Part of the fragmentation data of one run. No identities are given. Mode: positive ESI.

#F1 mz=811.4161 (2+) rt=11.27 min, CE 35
1) 666.186=15
2) 679.838=8
3) 680.471=62
4) 722.858=18
5) 728.225=5
6) 736.735=100
7) 737.406=44
8) 788.424=16
9) 793.286=6
10) 793.994=11
11) 995.484=5
12) 1065.479=5
13) 1066.540=5
14) 1164.538=10
15) 1165.522=19
16) 1166.585=9
17) 1221.594=5
18) 1222.492=9

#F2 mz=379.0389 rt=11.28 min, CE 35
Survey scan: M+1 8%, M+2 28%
1) 310.005=33
2) 310.967=100

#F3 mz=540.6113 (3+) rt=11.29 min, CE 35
1) 491.348=11
2) 497.796=4
3) 509.645=9
4) 525.562=7
5) 679.835=3
6) 736.542=100

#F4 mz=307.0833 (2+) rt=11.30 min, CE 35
1) 130.119=89
2) 131.061=3
3) 242.778=31
4) 269.611=39
5) 275.731=57
6) 298.584=86
7) 299.191=14
8) 355.062=100
9) 356.123=11
10) 381.077=5
11) 409.167=14
12) 484.168=46
13) 485.098=7
14) 538.045=11

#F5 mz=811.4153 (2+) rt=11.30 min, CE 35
1) 666.177=14
2) 667.120=4
3) 680.258=49
4) 680.898=13
5) 722.784=14
6) 728.055=11
7) 736.785=100
8) 737.413=27
9) 738.045=6
10) 788.522=26
11) 793.764=12
12) 1065.407=5
13) 1066.438=7
14) 1164.470=10
15) 1165.528=18
16) 1166.567=7
17) 1221.506=4
18) 1222.576=9

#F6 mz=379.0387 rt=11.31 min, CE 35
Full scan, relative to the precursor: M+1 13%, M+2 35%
1) 309.926=29
2) 310.929=100

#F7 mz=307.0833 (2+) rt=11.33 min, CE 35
1) 130.066=100
2) 242.696=32
3) 260.769=4
4) 269.661=33
5) 275.572=43
6) 276.187=6
7) 298.750=95
8) 355.094=97
9) 356.221=8
10) 381.018=9
11) 409.175=12
12) 466.145=3
13) 484.123=60
14) 485.125=6
15) 538.233=15

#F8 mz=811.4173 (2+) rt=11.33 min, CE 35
1) 666.455=16
2) 680.253=55
3) 681.027=15
4) 722.825=16
5) 723.547=6
6) 728.190=7
7) 736.790=100
8) 737.491=32
9) 788.521=28
10) 793.619=10
11) 802.161=4
12) 1065.431=5
13) 1066.465=10
14) 1164.443=9
15) 1165.521=19
16) 1166.498=6
17) 1221.747=4
18) 1222.548=8

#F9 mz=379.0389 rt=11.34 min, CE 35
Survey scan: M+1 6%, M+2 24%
1) 309.971=31
2) 310.985=100

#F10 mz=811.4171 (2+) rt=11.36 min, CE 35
1) 666.233=15
2) 667.114=6
3) 680.233=52
4) 680.995=17
5) 722.837=14
6) 723.474=5
7) 728.099=6
8) 736.783=100
9) 737.492=34
10) 788.494=24
11) 793.604=11
12) 995.438=4
13) 1065.446=6
14) 1066.496=9
15) 1164.492=8
16) 1165.557=21
17) 1166.554=6
18) 1222.544=10

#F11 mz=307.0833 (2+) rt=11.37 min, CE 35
1) 130.010=94
2) 242.591=30
3) 243.252=7
4) 269.655=35
5) 275.654=47
6) 298.551=91
7) 299.267=9
8) 355.055=100
9) 356.090=8
10) 380.949=5
11) 409.085=15
12) 484.104=61
13) 485.117=10
14) 538.111=13

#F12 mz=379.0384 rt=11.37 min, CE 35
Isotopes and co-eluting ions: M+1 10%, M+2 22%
1) 309.978=32
2) 310.945=100

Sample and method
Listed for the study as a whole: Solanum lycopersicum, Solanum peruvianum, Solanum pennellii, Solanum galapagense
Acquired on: LTQ-FT (Thermo Fisher Scientific)
Sample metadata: cultivar: LA1408; tissue: fruit; organism: Solanum galapagense
Data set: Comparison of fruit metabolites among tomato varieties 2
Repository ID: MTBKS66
